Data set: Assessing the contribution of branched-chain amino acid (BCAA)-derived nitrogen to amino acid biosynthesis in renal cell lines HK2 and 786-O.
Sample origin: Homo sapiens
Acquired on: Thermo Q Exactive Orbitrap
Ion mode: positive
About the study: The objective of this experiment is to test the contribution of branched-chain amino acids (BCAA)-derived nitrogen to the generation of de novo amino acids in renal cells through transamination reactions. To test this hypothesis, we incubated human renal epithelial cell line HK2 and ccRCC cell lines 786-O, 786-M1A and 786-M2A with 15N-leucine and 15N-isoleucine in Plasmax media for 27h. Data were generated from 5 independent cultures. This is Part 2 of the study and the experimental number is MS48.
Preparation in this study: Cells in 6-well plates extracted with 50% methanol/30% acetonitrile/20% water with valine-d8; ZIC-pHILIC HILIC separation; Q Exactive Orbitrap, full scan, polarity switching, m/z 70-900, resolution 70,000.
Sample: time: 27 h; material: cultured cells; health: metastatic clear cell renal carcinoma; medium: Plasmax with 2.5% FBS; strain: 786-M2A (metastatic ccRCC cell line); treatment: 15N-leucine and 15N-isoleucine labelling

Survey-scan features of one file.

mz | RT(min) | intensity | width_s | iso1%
95.060 | 6.55 | 1.4e5 | 6 | -
237.195 | 6.55 | 1.3e5 | 20 | -
94.065 | 6.55 | 1.3e5 | 9 | -
212.086 | 6.57 | 2.6e5 | 25 | -
313.175 | 6.57 | 2.3e5 | 24 | -
166.097 | 6.57 | 2.1e5 | 26 | -
284.098 | 6.57 | 1.8e5 | 13 | -
204.123 | 6.57 | 1.8e5 | 6 | -
280.164 | 6.57 | 1.8e5 | 19 | -
172.096 | 6.57 | 1.7e5 | 29 | -
136.061 | 6.57 | 1.6e5 | 27 | -
200.007 | 6.57 | 1.6e5 | 30 | -
158.081 | 6.57 | 1.5e5 | 20 | -
264.158 | 6.57 | 1.5e5 | 14 | -
212.127 | 6.57 | 1.3e5 | 24 | -
212.104 | 6.59 | 2.6e5 | 27 | -
206.102 | 6.59 | 2.1e5 | 18 | -
212.062 | 6.59 | 1.9e5 | 15 | -
193.133 | 6.59 | 1.8e5 | 16 | -
202.180 | 6.59 | 1.6e5 | 30 | -
256.165 | 6.59 | 1.6e5 | 20 | -
152.056 | 6.59 | 1.5e5 | 9 | -
204.086 | 6.59 | 1.4e5 | 16 | -
127.086 | 6.59 | 1.4e5 | 15 | -
125.107 | 6.59 | 1.3e5 | 19 | -
256.820 | 6.59 | 1.3e5 | 6 | -
254.823 | 6.59 | 1.3e5 | 11 | -
316.775 | 6.59 | 1.1e5 | 8 | -
220.181 | 6.61 | 2.1e5 | 34 | -
400.243 | 6.61 | 2.0e5 | 25 | -
84.063 | 6.61 | 1.4e5 | 14 | -
106.086 | 6.61 | 1.2e5 | 11 | -
262.143 | 6.61 | 1.1e5 | 24 | -
483.407 | 6.61 | 1.1e5 | 17 | -
341.043 | 6.61 | 1.0e5 | 5 | -
228.122 | 6.61 | 9.2e4 | 13 | -
244.117 | 6.61 | 9.2e4 | 10 | -
684.200 | 6.61 | 8.8e4 | 9 | -
185.128 | 6.63 | 1.5e5 | 19 | -
128.143 | 6.63 | 1.4e5 | 19 | -
344.226 | 6.63 | 1.2e5 | 15 | -
132.102 | 6.63 | 1.1e5 | 24 | -
158.981 | 6.63 | 1.0e5 | 10 | -
198.862 | 6.63 | 9.6e4 | 20 | -
79.021 | 6.63 | 9.4e4 | 19 | -
111.117 | 6.65 | 9.8e5 | 15 | -
718.019 | 6.65 | 6.9e5 | 53 | -
116.143 | 6.65 | 2.4e5 | 14 | -
122.096 | 6.65 | 2.3e5 | 37 | -
139.017 | 6.65 | 8.9e4 | 14 | -
215.094 | 6.67 | 1.5e5 | 29 | -
146.081 | 6.67 | 9.2e4 | 11 | -
712.030 | 6.67 | 9.1e4 | 18 | -
151.032 | 6.67 | 9.1e4 | 13 | -
504.011 | 6.70 | 1.7e5 | 33 | -
235.153 | 6.70 | 1.0e5 | 6 | -
275.257 | 6.70 | 9.1e4 | 22 | -
150.037 | 6.70 | 8.9e4 | 9 | -
663.020 | 6.70 | 8.4e4 | 9 | -
204.122 | 6.72 | 4.1e5 | 6 | -
313.982 | 6.72 | 1.4e5 | 20 | -
229.154 | 6.72 | 1.1e5 | 22 | -
611.183 | 6.72 | 1.1e5 | 11 | -
396.007 | 6.72 | 9.2e4 | 11 | -
215.023 | 6.72 | 8.9e4 | 28 | -
167.106 | 6.72 | 8.7e4 | 20 | -
556.440 | 6.74 | 1.4e5 | 33 | -
300.201 | 6.74 | 9.2e4 | 9 | -
203.052 | 6.74 | 8.4e4 | 11 | -
114.127 | 6.76 | 2.5e5 | 17 | -
138.066 | 6.76 | 1.2e5 | 44 | -
210.169 | 6.76 | 1.0e5 | 8 | -
209.987 | 6.76 | 9.0e4 | 8 | -
188.070 | 6.78 | 2.8e5 | 5 | -
162.131 | 6.78 | 2.3e5 | 6 | -
114.066 | 6.78 | 2.0e5 | 24 | -
302.070 | 6.78 | 1.5e5 | 19 | -
314.778 | 6.78 | 8.5e4 | 22 | -
102.091 | 6.80 | 4.7e5 | 31 | -
471.555 | 6.80 | 1.3e5 | 29 | -
502.050 | 6.80 | 1.3e5 | 28 | -
155.106 | 6.80 | 8.3e4 | 9 | -
720.016 | 6.82 | 5.5e5 | 52 | -
190.049 | 6.82 | 9.9e4 | 28 | -
725.047 | 6.82 | 8.4e4 | 12 | -
128.107 | 6.84 | 1.2e5 | 27 | -
290.001 | 6.84 | 1.0e5 | 14 | -
170.117 | 6.84 | 1.0e5 | 6 | -
191.127 | 6.84 | 9.6e4 | 15 | -
143.081 | 6.84 | 9.0e4 | 17 | -
232.043 | 6.86 | 1.4e5 | 14 | -
366.548 | 6.86 | 1.0e5 | 8 | -
122.081 | 6.89 | 7.2e5 | 6 | -
664.055 | 6.89 | 4.2e5 | 39 | -
418.552 | 6.89 | 2.0e5 | 9 | -
548.064 | 6.89 | 1.1e5 | 19 | -
155.046 | 6.89 | 1.0e5 | 37 | -
97.039 | 6.89 | 9.0e4 | 39 | -
136.105 | 6.89 | 8.9e4 | 12 | -
443.055 | 6.89 | 8.8e4 | 18 | -
